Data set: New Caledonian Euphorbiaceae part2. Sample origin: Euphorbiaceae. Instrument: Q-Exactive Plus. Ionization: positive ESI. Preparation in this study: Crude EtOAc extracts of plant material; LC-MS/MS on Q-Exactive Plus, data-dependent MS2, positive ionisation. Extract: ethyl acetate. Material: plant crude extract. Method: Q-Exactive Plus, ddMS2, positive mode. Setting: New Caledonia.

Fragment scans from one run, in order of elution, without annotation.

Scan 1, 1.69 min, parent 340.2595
69.0705 1646
96.0812 8018
97.0652 375
113.1076 3057
114.0916 9106
115.0752 355
209.1648 10000
210.1679 741
226.1913 1193
227.1752 5264
228.1591 1074
322.2488 2681
323.2522 429
340.2592 6074

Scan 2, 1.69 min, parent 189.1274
69.0341 766
79.0217 823
119.0857 2225
133.1011 845
144.9473 1559
145.1011 1591
147.0804 1354
147.1166 2401
156.0933 2891
159.1166 1306
161.1325 1093
171.1166 6436
174.1038 1230
189.1273 10000

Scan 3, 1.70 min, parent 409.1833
57.0746 92
59.0798 86
64.0109 1617
247.1311 160
324.1299 99
409.1829 10000

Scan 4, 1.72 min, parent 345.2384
55.0549 331
96.0810 729
114.0915 10000
115.0753 301
132.1020 1532
137.0596 1164
227.1751 851
228.1592 5669
245.1857 1460
327.2275 2117

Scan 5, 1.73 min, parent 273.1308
55.9351 2502
61.0114 5132
62.0191 4067
79.0218 7861
90.9480 4114
105.9175 6738
117.9172 3457
118.9251 4038
133.9483 7974
135.9283 5322
151.9590 9224
165.9382 2625
195.9489 10000
273.1308 5195

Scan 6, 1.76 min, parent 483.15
85.0289 450
157.0495 301
167.0339 10000
168.0372 5244
169.0385 1147

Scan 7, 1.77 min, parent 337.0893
61.0112 247
63.0592 249
63.9228 1832
63.9266 3057
102.0331 248
167.0334 304
175.0365 5483
185.0421 5864
186.0455 278
225.8864 620
337.0894 10000

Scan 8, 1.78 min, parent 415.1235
59.0499 1685
85.0288 1956
177.0179 1592
181.0494 3210
191.0337 1744
197.0444 1656
205.0496 2764
209.0444 10000
219.0647 1458
221.0447 1610
233.0441 3667
247.0603 2355
263.0547 1587
275.0544 1971

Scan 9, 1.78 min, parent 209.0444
107.0857 328
131.0857 305
149.0233 664
149.0959 332
150.0312 1874
151.1118 332
165.0546 539
177.0182 3870
181.0493 1080
184.9689 591
185.9279 484
194.0210 3682
203.9384 1276
209.0444 10000

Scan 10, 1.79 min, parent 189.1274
79.0217 767
105.0700 508
119.0858 1646
133.1010 665
144.9473 1698
145.1010 2188
147.0804 778
147.1166 2146
156.0933 3213
159.1167 1528
171.1167 8086
172.1201 654
174.1042 786
189.1273 10000

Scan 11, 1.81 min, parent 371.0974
85.0289 5845
177.0182 4851
181.0496 5977
191.0339 4915
197.0444 3792
205.0495 9375
209.0446 4033
219.0649 4736
221.0445 3379
233.0444 10000
243.0286 3120
247.0600 7500
263.0547 3276
275.0547 7065

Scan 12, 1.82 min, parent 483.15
85.0289 759
137.0598 820
153.0182 5664
154.0215 2374
155.0232 577
161.0599 302
165.0551 1072
167.0339 10000
168.0371 806
175.0751 577
181.0493 707
203.0700 961
245.0808 558

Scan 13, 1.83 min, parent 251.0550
119.0494 594
145.0282 436
147.0441 1141
149.0597 379
173.0232 783
175.0390 1929
177.0547 3452
190.0263 646
191.0339 2976
205.0496 10000
206.0536 644
219.0288 3169
233.0443 6577
234.0478 502

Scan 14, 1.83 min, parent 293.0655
159.0441 2335
187.0390 2441
205.0495 2524
207.0287 2228
215.0337 4407
219.0652 6504
221.0445 2776
233.0441 2179
243.0287 10000
247.0599 6001
260.0315 2849
263.0549 4338
275.0545 3577
293.0654 2136

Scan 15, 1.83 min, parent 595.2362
249.1472 310
369.0788 10000
370.0841 728
537.1955 910
595.2361 7856

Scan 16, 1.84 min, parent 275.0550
64.0233 5322
159.0437 6084
187.0388 4587
199.0386 5859
215.0339 5444
216.0415 5195
219.0651 7041
229.0495 9575
232.0357 4321
243.0289 5557
247.0601 7310
257.0441 10000
260.0315 8794
275.0545 8638

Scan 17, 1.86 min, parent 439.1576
58.9105 265
74.0097 259
76.9225 237
209.0666 222
222.7834 246
307.1138 400
439.1573 10000

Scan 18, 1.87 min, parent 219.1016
129.0700 1488
131.0856 2695
141.0699 1644
157.0648 1849
159.0068 1287
159.0805 2559
169.0645 1259
174.0675 4338
175.0747 1082
186.0677 1246
189.0910 10000
190.0944 723
201.0910 3958
219.1014 3857

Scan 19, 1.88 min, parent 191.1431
69.0341 670
69.0705 388
83.0497 540
95.0859 354
107.0859 1515
121.1014 859
131.0857 438
133.1013 840
135.0805 606
135.1168 359
147.1169 482
149.1325 556
173.1326 1183
191.1431 10000

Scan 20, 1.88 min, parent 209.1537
83.0497 2961
95.0860 2927
107.0859 4797
109.1014 2472
121.1014 4443
133.1013 2898
135.1169 10000
149.1326 3296
151.1118 7402
153.0911 2351
163.1483 2534
173.1326 2306
191.1430 5161
209.1532 2749

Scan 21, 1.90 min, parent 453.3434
63.9355 926
96.0811 3528
113.1075 1794
114.0915 10000
209.1647 9600
210.1684 1005
226.1911 3167
227.1750 1741
228.1591 3511
322.2486 8047
339.2752 1199
340.2575 1237
435.3326 3726
453.3430 5684

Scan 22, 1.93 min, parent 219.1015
131.0855 3025
134.9561 1458
141.0699 1776
157.0109 1836
157.0647 1921
159.0065 2803
159.0804 3171
169.0644 1187
174.0676 4668
186.0675 1211
189.0909 10000
192.9622 1515
201.0910 4570
219.1015 3923

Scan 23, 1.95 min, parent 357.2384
69.0705 318
85.0652 2411
96.0811 1097
113.0599 1520
114.0915 10000
132.1019 1151
190.1222 677
207.1498 320
208.1331 2213
227.1753 817
228.1592 2319
245.1855 783

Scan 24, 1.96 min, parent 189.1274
69.0341 763
105.0702 1157
119.0857 2578
131.0858 610
133.1011 1191
144.9473 815
147.0804 1921
147.1169 1942
156.0936 719
161.0962 990
161.1324 2299
171.1167 1809
174.1037 2218
189.1273 10000

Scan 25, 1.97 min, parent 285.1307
62.9553 542
64.0010 10000
92.1027 549
114.0914 1172
195.9098 573
224.9262 2362
241.1063 627
243.9961 544
253.9312 561
285.1316 5684

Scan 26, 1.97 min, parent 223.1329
62.0191 2542
69.0342 706
83.0497 632
83.0860 922
93.0702 983
107.0858 947
121.0649 1849
135.1169 842
159.1168 1594
163.1115 597
177.1273 10000
178.1310 724
179.1066 839
205.1223 4548

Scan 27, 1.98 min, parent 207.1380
67.0549 1705
95.0859 10000
105.0701 1085
107.0859 2324
119.0856 3108
121.1014 1774
123.0806 9077
147.1171 1676
149.0961 4617
161.1325 3176
165.1271 1071
184.9691 2096
189.1272 2693
207.1378 2881

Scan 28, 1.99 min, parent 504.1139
66.0048 1672
89.0602 985
153.0177 521
176.0338 9277
181.0490 690
191.0334 446
194.0452 565
203.8312 521
205.0477 809
209.0443 10000
275.0547 674
436.9361 540
471.5628 500
492.3421 459

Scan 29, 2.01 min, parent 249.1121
129.0700 2124
131.0856 3711
143.0853 871
157.0649 1807
159.0804 7344
161.0961 2358
171.0801 1484
187.0752 5654
189.0909 2712
199.0750 842
204.0780 3525
216.0779 1434
231.1016 2185
249.1120 10000

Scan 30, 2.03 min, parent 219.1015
129.0701 1339
131.0856 2927
134.9564 1333
141.0701 1548
157.0112 1241
157.0649 1649
159.0066 2234
159.0805 2642
169.0647 1487
174.0676 4817
189.0910 10000
192.9622 1294
201.0909 3936
219.1014 3896
